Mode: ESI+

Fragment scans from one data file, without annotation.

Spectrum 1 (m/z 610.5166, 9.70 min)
67.8357 (5)
610.5167 (100)

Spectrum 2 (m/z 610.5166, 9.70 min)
610.5169 (100)

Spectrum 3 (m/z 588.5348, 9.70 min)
570.5245 (100)
588.5390 (71)

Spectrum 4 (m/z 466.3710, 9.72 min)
58.9950 (56)
86.9899 (38)
466.3712 (100)

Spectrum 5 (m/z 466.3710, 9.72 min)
81.0447 (18)
88.0756 (4)
90.9766 (2)
101.0709 (3)
103.9554 (4)
121.9661 (2)
144.9822 (100)
145.9855 (4)
146.9803 (45)
162.9978 (3)
171.1492 (5)
174.1277 (2)
199.1805 (2)
202.0777 (53)
203.0810 (8)
358.9799 (2)
466.3710 (3)

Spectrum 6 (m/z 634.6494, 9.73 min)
634.6494 (100)

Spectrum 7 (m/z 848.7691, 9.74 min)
848.7690 (100)

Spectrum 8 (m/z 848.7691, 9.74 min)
549.4876 (100)
603.5342 (49)
848.7774 (75)

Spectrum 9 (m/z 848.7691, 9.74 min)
549.4875 (100)
603.5343 (46)
848.7731 (74)

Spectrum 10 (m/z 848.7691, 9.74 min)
549.4877 (100)
603.5344 (48)
848.7724 (76)

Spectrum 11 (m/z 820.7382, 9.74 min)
820.7383 (100)

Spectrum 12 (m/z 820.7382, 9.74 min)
521.4562 (100)
603.5342 (43)
820.7457 (61)

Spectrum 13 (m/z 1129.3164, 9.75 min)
1128.3158 (95)
1129.3164 (100)

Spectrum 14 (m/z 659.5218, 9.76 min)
73.2808 (5)
319.2246 (1)
659.5220 (100)

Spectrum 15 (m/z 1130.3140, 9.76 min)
1128.3159 (89)
1130.3149 (100)

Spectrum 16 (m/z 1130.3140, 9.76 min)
149.0450 (13)
167.0556 (4)
221.0844 (11)
225.0430 (12)
239.0950 (11)
281.0511 (8)
285.0096 (9)
295.1028 (4)
299.0619 (17)
300.0620 (4)
355.0700 (29)
356.0710 (11)
357.0681 (7)
359.0283 (10)
371.1009 (10)
429.0887 (19)
430.0891 (10)
431.0868 (9)
445.1200 (5)
503.1072 (5)
1113.2880 (5)
1130.3140 (100)

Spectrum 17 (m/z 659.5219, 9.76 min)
659.5228 (100)

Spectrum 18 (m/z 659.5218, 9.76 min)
659.5215 (100)

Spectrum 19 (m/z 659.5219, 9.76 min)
73.2808 (5)
659.5217 (100)

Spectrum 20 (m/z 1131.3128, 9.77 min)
1128.3159 (93)
1129.3167 (100)
1131.3145 (75)

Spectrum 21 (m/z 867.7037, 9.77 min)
867.7036 (100)

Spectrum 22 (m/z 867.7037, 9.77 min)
867.7037 (100)

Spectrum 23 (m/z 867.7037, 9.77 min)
867.7048 (100)

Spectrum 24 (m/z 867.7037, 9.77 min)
867.7040 (100)

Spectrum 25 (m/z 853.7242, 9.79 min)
853.7253 (100)

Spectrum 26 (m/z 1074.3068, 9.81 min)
1072.3070 (96)
1074.3068 (100)

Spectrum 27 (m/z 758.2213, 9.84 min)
91.0574 (39)
114.0734 (23)
149.0450 (57)
167.0556 (35)
190.0722 (7)
221.0843 (22)
225.0430 (41)
239.0950 (18)
266.9998 (10)
268.9788 (8)
281.0513 (33)
283.0310 (22)
285.0097 (13)
299.0620 (100)
324.9873 (8)
341.0186 (9)
344.9761 (24)
355.0699 (29)
359.0289 (29)
415.0373 (28)
429.0884 (38)
503.1084 (33)

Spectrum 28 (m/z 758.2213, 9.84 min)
91.0574 (43)
114.0735 (25)
149.0450 (59)
167.0555 (35)
190.0714 (7)
221.0846 (20)
225.0429 (39)
239.0950 (19)
266.9981 (11)
268.9782 (7)
281.0511 (35)
283.0306 (23)
285.0098 (18)
299.0618 (100)
324.9861 (7)
341.0168 (9)
344.9767 (23)
355.0704 (32)
359.0286 (27)
415.0368 (23)
429.0885 (38)
503.1066 (29)

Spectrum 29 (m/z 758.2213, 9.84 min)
91.0573 (53)
114.0734 (34)
149.0449 (68)
167.0555 (38)
225.0430 (48)
281.0510 (40)
283.0307 (26)
299.0618 (100)
344.9765 (27)
355.0701 (28)
359.0281 (27)
415.0367 (28)
429.0886 (35)
503.1075 (33)

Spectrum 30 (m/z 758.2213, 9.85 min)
91.0574 (8)
149.0449 (12)
167.0554 (11)
221.0843 (8)
225.0428 (10)
239.0951 (10)
281.0512 (12)
299.0618 (46)
355.0700 (13)
359.0282 (17)
415.0363 (10)
429.0886 (19)
503.1071 (24)
758.2212 (100)

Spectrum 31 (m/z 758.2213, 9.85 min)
758.2217 (100)

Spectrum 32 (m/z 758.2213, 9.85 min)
91.0574 (6)
114.0735 (3)
149.0450 (11)
167.0556 (8)
190.0718 (3)
221.0851 (8)
225.0429 (9)
239.0949 (10)
281.0511 (14)
285.0099 (4)
295.1030 (2)
299.0619 (45)
322.0774 (2)
341.0179 (5)
344.9759 (6)
355.0704 (14)
359.0284 (16)
415.0368 (11)
429.0887 (22)
503.1073 (27)
504.1070 (3)
758.2216 (100)

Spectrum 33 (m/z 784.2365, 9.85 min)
784.2538 (100)

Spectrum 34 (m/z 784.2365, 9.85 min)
784.2505 (100)

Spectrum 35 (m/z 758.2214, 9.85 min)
91.0574 (5)
114.0733 (2)
149.0450 (10)
167.0555 (7)
221.0842 (7)
225.0428 (7)
239.0955 (8)
281.0512 (11)
285.0090 (4)
295.1029 (2)
299.0618 (39)
300.0630 (2)
322.0764 (2)
341.0180 (4)
344.9762 (5)
355.0699 (13)
359.0284 (13)
415.0363 (8)
429.0887 (18)
503.1071 (25)
504.1089 (2)
758.2217 (100)

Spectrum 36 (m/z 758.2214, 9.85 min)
91.0574 (6)
114.0734 (3)
149.0450 (13)
167.0555 (9)
221.0844 (8)
225.0432 (8)
239.0951 (10)
281.0512 (13)
285.0099 (5)
295.1026 (3)
299.0620 (45)
322.0780 (2)
324.9834 (2)
341.0178 (4)
344.9758 (6)
355.0702 (12)
359.0287 (16)
415.0367 (9)
429.0888 (19)
503.1075 (26)
504.1086 (3)
758.2213 (100)

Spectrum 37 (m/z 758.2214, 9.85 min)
91.0574 (8)
149.0450 (12)
167.0556 (11)
221.0846 (8)
225.0432 (10)
239.0952 (11)
281.0511 (11)
299.0619 (45)
355.0697 (13)
359.0284 (16)
415.0371 (11)
429.0887 (20)
503.1074 (24)
758.2214 (100)

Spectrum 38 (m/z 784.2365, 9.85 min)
784.2534 (100)

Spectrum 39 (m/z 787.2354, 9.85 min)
787.2447 (100)

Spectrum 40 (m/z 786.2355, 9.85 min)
786.2448 (100)

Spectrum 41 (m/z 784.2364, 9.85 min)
784.2500 (100)

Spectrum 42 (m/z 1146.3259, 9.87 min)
149.0450 (31)
225.0431 (53)
268.9784 (26)
281.0513 (24)
283.0305 (25)
285.0096 (52)
299.0618 (46)
355.0701 (100)
359.0286 (29)
371.1013 (45)
429.0886 (53)

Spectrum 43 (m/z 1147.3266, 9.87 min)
149.0450 (52)
167.0556 (17)
225.0431 (80)
266.9993 (31)
268.9782 (38)
281.0512 (32)
283.0302 (27)
285.0096 (75)
286.0106 (25)
299.0617 (66)
300.0627 (20)
355.0700 (100)
356.0708 (47)
359.0290 (31)
371.1013 (42)
372.1010 (18)
429.0890 (47)
430.0890 (30)

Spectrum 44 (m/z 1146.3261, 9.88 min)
149.0450 (17)
221.0842 (7)
223.0635 (11)
225.0430 (14)
239.0952 (7)
266.9989 (8)
281.0511 (20)
285.0098 (34)
297.0821 (6)
299.0618 (37)
341.0175 (14)
355.0699 (100)
356.0707 (8)
359.0283 (31)
371.1012 (77)
372.1021 (6)
429.0886 (64)
445.1200 (45)
503.1069 (16)
519.1384 (8)
1111.2878 (19)
1146.3267 (58)

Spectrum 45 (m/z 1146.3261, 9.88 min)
149.0450 (15)
225.0431 (15)
281.0512 (17)
285.0098 (35)
299.0619 (37)
355.0700 (100)
359.0287 (33)
371.1013 (79)
429.0887 (59)
445.1201 (43)
503.1071 (16)
1111.2885 (18)
1146.3293 (57)

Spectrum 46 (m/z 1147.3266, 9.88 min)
1146.3264 (83)
1147.3268 (100)

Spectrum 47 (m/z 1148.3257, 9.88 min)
149.0450 (18)
225.0420 (17)
281.0510 (18)
285.0096 (44)
299.0617 (47)
300.0623 (17)
355.0701 (100)
356.0710 (45)
357.0683 (36)
359.0282 (37)
360.0297 (16)
371.1014 (76)
372.1026 (36)
373.0998 (31)
429.0887 (53)
430.0891 (31)
431.0872 (30)
445.1198 (37)
446.1210 (21)
447.1180 (23)
1113.2885 (35)
1148.3260 (98)

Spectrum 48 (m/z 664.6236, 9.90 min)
646.6122 (100)
664.6219 (93)

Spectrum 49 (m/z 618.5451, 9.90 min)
602.5505 (100)
603.5538 (44)
604.5567 (9)
618.5451 (4)

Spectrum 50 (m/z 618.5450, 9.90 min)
600.5347 (100)

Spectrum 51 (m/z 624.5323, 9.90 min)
69.3930 (5)
624.5325 (100)

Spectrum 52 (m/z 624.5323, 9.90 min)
69.3930 (5)
624.5326 (100)

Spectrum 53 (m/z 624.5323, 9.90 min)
69.3930 (5)
624.5323 (100)

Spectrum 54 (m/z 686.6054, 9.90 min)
76.2902 (5)
686.6063 (100)

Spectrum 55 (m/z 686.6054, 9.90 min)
686.6061 (100)

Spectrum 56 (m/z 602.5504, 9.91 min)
584.5394 (100)

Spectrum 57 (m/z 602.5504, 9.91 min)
584.5405 (100)

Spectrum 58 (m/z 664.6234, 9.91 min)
646.6123 (100)

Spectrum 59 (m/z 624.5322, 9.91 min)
69.3930 (5)
624.5325 (100)

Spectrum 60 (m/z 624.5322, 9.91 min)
69.3930 (5)
624.5328 (100)
